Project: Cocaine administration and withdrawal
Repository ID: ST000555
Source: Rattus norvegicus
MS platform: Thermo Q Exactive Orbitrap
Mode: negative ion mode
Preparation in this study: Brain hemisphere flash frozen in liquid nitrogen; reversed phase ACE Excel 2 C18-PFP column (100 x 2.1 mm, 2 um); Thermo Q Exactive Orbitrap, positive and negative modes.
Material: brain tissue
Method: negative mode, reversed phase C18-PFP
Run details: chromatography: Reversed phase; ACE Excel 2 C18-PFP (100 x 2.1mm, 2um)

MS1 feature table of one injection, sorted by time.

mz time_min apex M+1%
833.5 5.64 3.6e4 -
359.4 5.64 3.6e4 35
592.5 5.64 2.0e4 -
229.0 5.64 1.1e4 -
671.6 5.64 8.8e3 -
793.6 5.64 6.4e3 -
911.8 5.65 2.8e4 -
917.9 5.65 2.4e4 -
406.3 5.65 1.4e4 -
972.8 5.65 1.3e4 -
688.7 5.65 1.2e4 -
374.3 5.65 9.8e3 -
669.5 5.65 7.8e3 -
455.4 5.65 7.7e3 -
905.5 5.65 7.3e3 -
151.0 5.65 6.6e3 -
390.7 5.65 6.6e3 -
882.0 5.66 2.2e4 -
910.3 5.66 1.8e4 -
807.1 5.66 1.3e4 -
799.7 5.66 1.2e4 -
756.5 5.66 1.2e4 -
355.3 5.66 9.7e3 -
785.5 5.66 8.9e3 63
651.0 5.66 7.6e3 -
748.6 5.66 6.3e3 -
549.5 5.66 5.8e3 -
363.2 5.66 3.5e4 -
219.3 5.66 2.7e4 13
895.3 5.66 2.5e4 -
295.3 5.66 2.1e4 -
275.3 5.66 1.7e4 -
87.0 5.66 1.2e4 -
398.9 5.66 1.1e4 -
706.6 5.66 1.0e4 40
944.4 5.66 7.9e3 -
462.6 5.66 7.7e3 -
948.2 5.66 6.2e3 -
961.9 5.66 6.1e3 -
639.0 5.67 2.0e4 -
928.5 5.67 2.0e4 -
867.5 5.67 1.9e4 88
364.3 5.67 1.5e4 -
659.0 5.67 1.3e4 -
257.3 5.67 1.1e4 -
758.6 5.67 9.2e3 -
477.5 5.67 9.0e3 -
954.8 5.67 8.6e3 -
797.6 5.67 8.4e3 -
343.3 5.67 8.2e3 -
682.5 5.67 6.9e3 -
609.5 5.67 6.2e3 -
792.7 5.67 6.0e3 -
568.0 5.68 3.7e4 46
672.5 5.68 1.6e4 -
324.4 5.68 1.4e4 -
934.1 5.68 9.3e3 -
400.9 5.68 8.0e3 -
379.4 5.68 7.8e3 -
565.4 5.68 7.6e3 -
704.6 5.68 6.5e3 -
994.1 5.68 6.3e3 -
276.4 5.68 5.9e3 -
554.3 5.69 2.6e4 51
718.6 5.69 2.2e4 -
391.8 5.69 2.1e4 -
354.8 5.69 1.3e4 -
919.9 5.69 9.6e3 -
454.5 5.69 9.1e3 -
945.7 5.69 8.4e3 77
658.1 5.69 8.4e3 -
158.3 5.69 7.9e3 -
369.4 5.69 7.3e3 -
352.4 5.69 6.6e3 -
652.6 5.69 6.0e3 -
307.3 5.69 5.7e3 -
882.4 5.70 1.8e4 65
635.9 5.70 1.7e4 -
979.8 5.70 1.7e4 -
953.7 5.70 1.2e4 -
940.1 5.70 1.1e4 82
763.7 5.70 1.1e4 -
893.2 5.70 1.1e4 -
910.8 5.70 1.0e4 -
372.7 5.70 9.1e3 -
800.7 5.70 9.0e3 -
925.2 5.70 7.9e3 -
397.3 5.70 7.9e3 -
950.1 5.70 6.3e3 -
529.5 5.70 6.1e3 -
937.0 5.70 5.7e3 -
727.7 5.70 2.6e4 -
884.3 5.70 2.1e4 -
579.9 5.70 1.2e4 -
981.7 5.70 1.0e4 -
929.8 5.70 9.4e3 -
732.6 5.70 9.1e3 -
358.2 5.70 8.9e3 -
926.5 5.70 8.4e3 -
441.4 5.70 8.0e3 -
287.3 5.70 6.6e3 -
135.0 5.70 5.7e3 -
761.6 5.71 2.2e4 -
939.6 5.71 1.0e4 -
685.4 5.71 8.1e3 -
493.5 5.71 8.0e3 -
329.5 5.71 7.7e3 -
676.8 5.71 7.3e3 -
407.5 5.71 7.0e3 -
499.3 5.71 6.9e3 -
528.5 5.71 6.0e3 -
844.6 5.72 2.3e4 -
631.8 5.72 1.2e4 -
922.2 5.72 1.0e4 -
348.4 5.72 6.3e3 -
628.4 5.72 6.1e3 -
989.6 5.72 5.7e3 -
701.6 5.72 1.6e4 -
807.5 5.72 1.4e4 -
335.3 5.72 1.1e4 -
612.3 5.72 9.1e3 47
449.5 5.72 6.3e3 -
720.5 5.72 5.7e3 -
659.7 5.73 2.1e4 -
915.3 5.73 1.8e4 -
821.6 5.73 1.6e4 -
970.7 5.73 1.2e4 -
357.3 5.73 1.1e4 -
543.4 5.73 7.3e3 -
754.7 5.73 6.5e3 -
575.9 5.73 6.0e3 -
741.8 5.73 5.9e3 -
822.4 5.74 3.3e4 -
561.6 5.74 3.2e4 43
885.3 5.74 2.3e4 -
979.1 5.74 1.8e4 -
251.3 5.74 1.4e4 -
583.8 5.74 1.2e4 -
984.5 5.74 9.6e3 -
965.4 5.74 9.4e3 -
668.6 5.74 9.0e3 -
866.3 5.74 8.4e3 -
622.8 5.74 8.0e3 -
577.0 5.74 7.6e3 -
675.9 5.74 7.4e3 -
936.6 5.74 6.6e3 80
524.4 5.74 6.4e3 -
753.7 5.74 6.2e3 -
522.7 5.74 5.9e3 -
868.1 5.75 1.6e4 -
980.5 5.75 1.2e4 -
356.9 5.75 1.2e4 -
610.5 5.75 1.2e4 -
673.0 5.75 1.0e4 -
904.3 5.75 9.9e3 -
406.3 5.75 9.2e3 -
792.3 5.75 8.1e3 -
771.0 5.75 7.9e3 -
983.1 5.75 7.8e3 -
231.2 5.75 7.3e3 -
536.4 5.75 6.9e3 -
670.6 5.75 5.7e3 -
695.5 5.75 2.8e4 39
726.7 5.75 2.8e4 -
870.2 5.75 2.2e4 -
692.4 5.75 2.0e4 69
698.6 5.75 2.0e4 -
883.9 5.75 1.4e4 -
688.7 5.75 1.2e4 -
854.6 5.75 8.3e3 -
710.6 5.75 7.9e3 -
686.8 5.75 7.7e3 -
606.5 5.75 7.5e3 -
656.7 5.75 7.5e3 -
812.8 5.75 6.8e3 -
337.4 5.75 6.5e3 -
746.9 5.75 5.9e3 -
857.6 5.76 2.5e4 -
980.1 5.76 1.9e4 -
819.5 5.76 1.7e4 -
818.6 5.76 1.6e4 -
908.5 5.76 1.6e4 80
650.7 5.76 1.5e4 -
825.7 5.76 1.3e4 -
938.4 5.76 1.1e4 -
694.7 5.76 1.1e4 -
907.0 5.76 1.1e4 -
241.3 5.76 1.0e4 -
829.2 5.76 8.8e3 -
529.0 5.76 8.6e3 -
793.6 5.76 7.8e3 -
597.4 5.76 7.5e3 -
796.6 5.76 6.9e3 -
682.6 5.76 6.7e3 -
568.8 5.76 5.9e3 -
914.3 5.77 2.1e4 -
639.4 5.77 1.6e4 -
950.6 5.77 1.3e4 -
336.4 5.77 1.3e4 -
952.1 5.77 8.7e3 -
